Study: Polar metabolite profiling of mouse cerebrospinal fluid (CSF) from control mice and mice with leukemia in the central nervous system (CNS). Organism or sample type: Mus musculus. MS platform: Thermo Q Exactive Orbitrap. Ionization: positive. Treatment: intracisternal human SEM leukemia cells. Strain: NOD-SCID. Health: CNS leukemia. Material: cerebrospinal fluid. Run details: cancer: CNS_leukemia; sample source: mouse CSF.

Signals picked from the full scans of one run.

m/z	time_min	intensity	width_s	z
143.039	16.56	6.6e5	172	-
105.066	16.67	2.2e6	34	1
74.099	16.70	1.2e5	16	-
89.107	16.78	3.7e5	135	-
119.039	16.78	1.9e5	127	-
296.925	16.78	1.4e5	50	-
74.098	16.81	1.6e5	20	-
74.098	16.86	2.7e5	8	-
464.843	16.86	1.2e5	8	-
83.060	16.89	1.6e6	64	-
166.084	16.89	2.0e5	21	-
202.068	16.89	2.0e5	13	-
203.223	16.91	1.1e6	26	1
146.165	16.91	8.7e5	23	1
250.050	16.91	2.6e5	10	-
405.199	16.94	1.7e5	16	-
165.081	16.94	1.7e5	8	-
140.971	16.97	3.8e5	18	-
286.927	16.97	1.5e5	8	-
202.921	16.97	1.5e5	23	-
226.936	17.00	3.7e5	16	-
188.175	17.02	5.8e5	21	-
181.008	17.02	5.0e5	19	-
186.944	17.02	4.2e5	13	-
166.975	17.02	2.7e5	16	-
484.894	17.02	2.5e5	8	-
243.964	17.02	1.8e5	13	-
256.058	17.02	1.4e5	6	-
180.964	17.05	3.3e5	18	-
413.265	17.05	3.0e5	16	-
140.068	17.05	2.0e5	11	-
186.912	17.05	1.8e5	6	-
349.928	17.05	1.2e5	6	-
212.032	17.08	1.1e6	16	-
376.858	17.08	2.7e5	37	-
403.884	17.10	1.4e6	41	-
128.946	17.10	1.2e6	11	-
84.963	17.10	2.3e5	8	-
283.956	17.10	1.8e5	11	-
234.907	17.13	1.1e6	41	-
625.785	17.13	9.5e5	27	-
274.897	17.13	9.5e5	41	-
150.997	17.13	5.7e5	22	-
466.886	17.13	4.9e5	36	-
438.832	17.13	3.6e5	33	-
559.854	17.13	3.2e5	14	-
292.920	17.13	2.4e5	24	-
696.848	17.13	2.3e5	10	-
275.033	17.13	2.2e5	11	-
128.993	17.15	1.3e6	10	-
292.875	17.15	1.3e6	32	-
340.860	17.15	6.3e5	41	-
226.904	17.15	5.8e5	24	-
168.938	17.15	4.7e5	25	-
616.813	17.15	4.0e5	32	-
789.818	17.15	3.3e5	16	-
235.015	17.15	3.2e5	13	-
162.997	17.15	3.0e5	38	-
362.925	17.15	2.5e5	13	-
252.025	17.15	2.4e5	14	-
120.940	17.15	2.2e5	16	-
85.076	17.15	2.0e5	326	-
128.960	17.18	1.8e6	43	-
487.841	17.18	1.6e6	30	-
382.878	17.18	1.5e6	35	-
319.902	17.18	1.4e6	40	-
751.772	17.18	1.3e6	27	-
106.971	17.18	1.2e6	43	-
643.836	17.18	1.2e6	30	-
740.782	17.18	1.0e6	25	-
762.763	17.18	9.9e5	19	-
302.904	17.18	9.4e5	40	-
488.841	17.18	8.9e5	30	-
539.845	17.18	8.1e5	19	-
442.900	17.18	7.9e5	35	-
888.738	17.18	7.8e5	29	-
332.868	17.18	7.0e5	24	-
907.275	17.18	6.5e5	22	-
812.302	17.18	6.3e5	27	2
248.930	17.18	5.9e5	29	-
340.903	17.18	5.7e5	11	-
919.736	17.18	5.2e5	29	-
294.873	17.18	4.1e5	35	-
234.820	17.18	3.8e5	38	-
274.787	17.18	3.1e5	40	-
79.647	17.18	2.9e5	36	-
88.978	17.18	2.5e5	29	-
86.973	17.18	2.2e5	24	-
98.309	17.18	2.2e5	13	-
769.809	17.21	2.4e6	30	-
811.801	17.21	2.4e6	29	1
381.877	17.21	2.4e6	38	-
696.818	17.21	2.2e6	30	1
749.800	17.21	2.1e6	29	1
932.701	17.21	1.7e6	30	-
937.774	17.21	1.4e6	25	-
234.929	17.21	1.3e6	41	-
870.700	17.21	1.2e6	29	-
677.812	17.21	1.1e6	32	-
102.974	17.21	9.9e5	33	-
561.827	17.21	9.9e5	29	-
645.809	17.21	9.7e5	21	-
274.924	17.21	9.2e5	19	-
885.794	17.21	8.9e5	30	-
320.903	17.21	8.8e5	38	-
711.754	17.21	7.9e5	22	-
674.836	17.21	7.8e5	32	-
104.008	17.21	7.5e5	38	-
739.311	17.21	7.5e5	27	2
170.950	17.21	6.7e5	43	-
594.832	17.21	6.2e5	22	-
781.302	17.21	6.2e5	21	2
750.301	17.21	5.9e5	21	-
730.292	17.21	5.2e5	21	-
142.967	17.21	5.1e5	27	-
938.275	17.21	4.8e5	29	-
876.274	17.21	4.8e5	32	-
700.795	17.21	4.7e5	24	-
898.257	17.21	4.3e5	17	-
421.869	17.21	4.3e5	33	-
772.283	17.21	4.2e5	22	-
357.907	17.21	4.2e5	35	-
72.758	17.21	4.0e5	36	-
514.832	17.21	3.7e5	35	-
128.933	17.21	3.4e5	10	-
423.879	17.21	3.3e5	24	-
172.979	17.21	3.0e5	32	-
544.795	17.21	2.9e5	13	-
572.802	17.21	2.8e5	13	-
82.088	17.21	2.5e5	21	-
334.865	17.21	2.4e5	17	-
77.640	17.21	1.9e5	24	-
84.531	17.21	1.7e5	11	-
758.818	17.23	1.1e6	30	-
834.284	17.23	7.3e5	21	-
795.736	17.23	4.4e5	27	-
856.266	17.23	3.9e5	22	2
84.963	17.23	3.7e5	25	-
740.813	17.23	3.6e5	38	-
699.767	17.23	3.6e5	27	-
668.292	17.23	3.4e5	22	-
783.274	17.23	3.2e5	21	-
72.757	17.23	3.2e5	36	-
791.791	17.26	2.4e6	30	1
718.800	17.26	2.1e6	30	-
886.763	17.26	1.8e6	25	-
895.783	17.26	1.7e6	29	-
128.992	17.26	1.6e6	32	-
866.759	17.26	1.6e6	27	-
948.764	17.26	1.3e6	27	-
157.083	17.26	1.2e6	14	-
541.818	17.26	1.2e6	24	-
581.836	17.26	1.2e6	33	-
605.790	17.26	1.1e6	30	-
815.747	17.26	1.1e6	27	-
128.945	17.26	1.1e6	24	-
667.792	17.26	1.1e6	32	-
793.764	17.26	1.0e6	27	-
824.763	17.26	9.9e5	29	-
601.846	17.26	9.4e5	25	-
709.782	17.26	9.3e5	32	-
946.791	17.26	9.0e5	16	-
854.293	17.26	8.9e5	24	2
907.776	17.26	8.6e5	30	-
488.868	17.26	7.9e5	35	-
128.963	17.26	7.2e5	40	-
889.744	17.26	7.1e5	32	-
398.839	17.26	7.0e5	21	-
770.310	17.26	6.7e5	19	-
499.827	17.26	6.3e5	22	-
689.772	17.26	6.2e5	22	-
803.284	17.26	5.8e5	33	-
207.074	17.26	5.2e5	33	-
380.848	17.26	4.6e5	30	-
814.275	17.26	3.9e5	36	-
879.718	17.26	3.8e5	13	-
128.936	17.26	3.7e5	41	-
817.718	17.26	3.6e5	14	-
655.329	17.26	3.6e5	22	-
359.895	17.26	3.5e5	24	-
235.012	17.26	3.5e5	35	-
275.030	17.26	3.2e5	24	-
77.642	17.26	3.2e5	36	-
75.199	17.26	3.1e5	32	-
70.315	17.26	3.1e5	33	-
70.315	17.26	2.9e5	38	-
710.284	17.26	2.8e5	13	-
91.419	17.26	2.8e5	30	-
463.872	17.26	2.7e5	27	-
73.195	17.26	2.7e5	30	-
91.421	17.26	2.5e5	27	-
85.219	17.26	1.8e5	16	-
864.782	17.29	2.7e6	29	1
236.921	17.29	2.4e6	41	-
833.783	17.29	2.2e6	29	-
778.828	17.29	2.2e6	32	-
802.782	17.29	2.1e6	25	-
813.773	17.29	2.0e6	29	-
685.827	17.29	1.9e6	22	-
968.774	17.29	1.8e6	32	-
